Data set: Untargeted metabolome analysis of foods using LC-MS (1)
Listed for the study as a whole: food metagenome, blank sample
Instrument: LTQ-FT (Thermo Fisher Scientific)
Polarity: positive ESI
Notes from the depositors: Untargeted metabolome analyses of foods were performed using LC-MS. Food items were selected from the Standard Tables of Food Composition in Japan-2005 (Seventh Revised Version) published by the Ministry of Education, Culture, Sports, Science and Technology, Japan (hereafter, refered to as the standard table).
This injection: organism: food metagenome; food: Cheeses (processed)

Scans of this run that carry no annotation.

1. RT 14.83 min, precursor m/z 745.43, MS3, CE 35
```
(260.1685,14.3%),
(261.2435,3.9%),
(278.1222,8.9%),
(280.5972,5.1%),
(317.7198,4.9%),
(339.1036,4.5%),
(370.3902,22.1%),
(406.2712,14.4%),
(450.1723,20.9%),
(467.6166,3.9%),
(468.3071,10.4%),
(501.4996,27.8%),
(519.3591,46.6%),
(578.3703,100.0%),
(579.4046,43.9%),
(596.4471,98.8%),
(598.3199,9.8%),
(616.6419,11.8%),
(630.5483,2.3%),
(652.8137,5.5%),
(727.5027,47.7%),
(728.4208,62.2%)
```

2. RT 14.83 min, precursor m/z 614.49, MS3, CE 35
```
(370.8231,3.2%),
(452.0297,2.5%),
(486.2910,5.1%),
(529.2184,3.7%),
(578.3845,6.7%),
(596.4163,100.0%),
(597.3118,7.8%)
```

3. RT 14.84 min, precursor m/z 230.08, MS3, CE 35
```
(69.8214,6.3%),
(115.9960,5.2%),
(132.9525,28.1%),
(212.0208,9.1%),
(213.0471,100.0%)
```

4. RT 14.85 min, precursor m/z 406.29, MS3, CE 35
```
(129.1358,2.7%),
(215.0101,5.2%),
(239.1113,13.0%),
(240.1485,15.9%),
(242.9490,12.0%),
(257.1279,13.8%),
(260.1517,86.6%),
(261.0407,78.4%),
(278.1189,100.0%),
(371.2302,7.0%),
(388.6160,6.3%),
(389.3957,23.7%)
```

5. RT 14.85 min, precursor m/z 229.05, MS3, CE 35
```
(201.1686,100.0%)
```

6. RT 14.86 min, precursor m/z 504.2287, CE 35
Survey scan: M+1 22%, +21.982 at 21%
```
(146.8982,11.3%),
(243.1234,2.9%),
(245.0172,31.3%),
(260.2535,64.3%),
(313.1961,2.9%),
(329.8711,9.4%),
(340.0811,2.9%),
(358.0815,100.0%),
(468.2606,7.7%),
(469.2087,4.7%),
(486.2062,28.7%),
(487.2018,3.9%)
```

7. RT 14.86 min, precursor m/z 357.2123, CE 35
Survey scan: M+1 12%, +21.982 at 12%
```
(129.9540,8.6%),
(147.0491,20.4%),
(183.0908,11.1%),
(210.9854,43.1%),
(244.2103,100.0%),
(339.2333,2.6%),
(340.2315,9.1%)
```

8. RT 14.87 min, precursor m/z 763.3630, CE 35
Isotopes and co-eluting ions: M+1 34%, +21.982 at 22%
```
(278.1746,4.6%),
(357.1713,3.7%),
(358.1386,6.9%),
(370.3060,4.9%),
(389.2859,10.0%),
(406.4673,8.1%),
(407.2321,2.9%),
(450.3206,3.4%),
(467.3378,10.3%),
(468.3917,12.3%),
(485.4002,34.8%),
(486.2790,4.5%),
(488.3981,3.1%),
(519.2730,26.6%),
(535.3446,21.8%),
(536.3426,5.6%),
(578.4648,5.6%),
(581.5201,3.0%),
(596.4184,25.6%),
(598.3269,6.3%),
(599.3596,30.4%),
(614.4186,20.8%),
(616.4612,25.5%),
(648.4185,29.4%),
(665.4379,23.1%),
(728.4034,6.5%),
(745.4263,100.0%),
(746.3488,18.3%)
```

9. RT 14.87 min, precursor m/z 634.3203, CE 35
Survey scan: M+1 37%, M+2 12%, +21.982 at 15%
```
(222.0995,3.1%),
(260.1273,20.5%),
(261.0474,10.7%),
(278.1243,13.0%),
(339.2098,9.5%),
(357.3641,13.0%),
(406.3203,30.9%),
(428.1485,3.9%),
(434.1333,2.4%),
(467.4302,17.8%),
(468.4252,13.5%),
(485.3657,100.0%),
(519.3661,34.6%),
(529.2000,3.2%),
(598.7125,6.0%),
(599.6107,2.9%),
(604.9129,2.1%),
(608.4699,2.8%),
(616.3205,15.0%),
(617.3939,18.9%)
```

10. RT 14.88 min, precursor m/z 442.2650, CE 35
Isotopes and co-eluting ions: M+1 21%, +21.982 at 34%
```
(213.1761,3.8%),
(230.1023,100.0%)
```

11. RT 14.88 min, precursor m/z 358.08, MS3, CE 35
```
(245.0049,100.0%),
(298.1107,4.3%),
(313.2068,6.1%),
(329.9950,19.1%),
(340.2509,7.9%)
```

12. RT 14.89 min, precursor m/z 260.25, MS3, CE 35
```
(85.9390,3.4%),
(130.0049,10.5%),
(147.0143,82.3%),
(225.0730,9.0%),
(241.9750,21.2%),
(243.1583,100.0%)
```
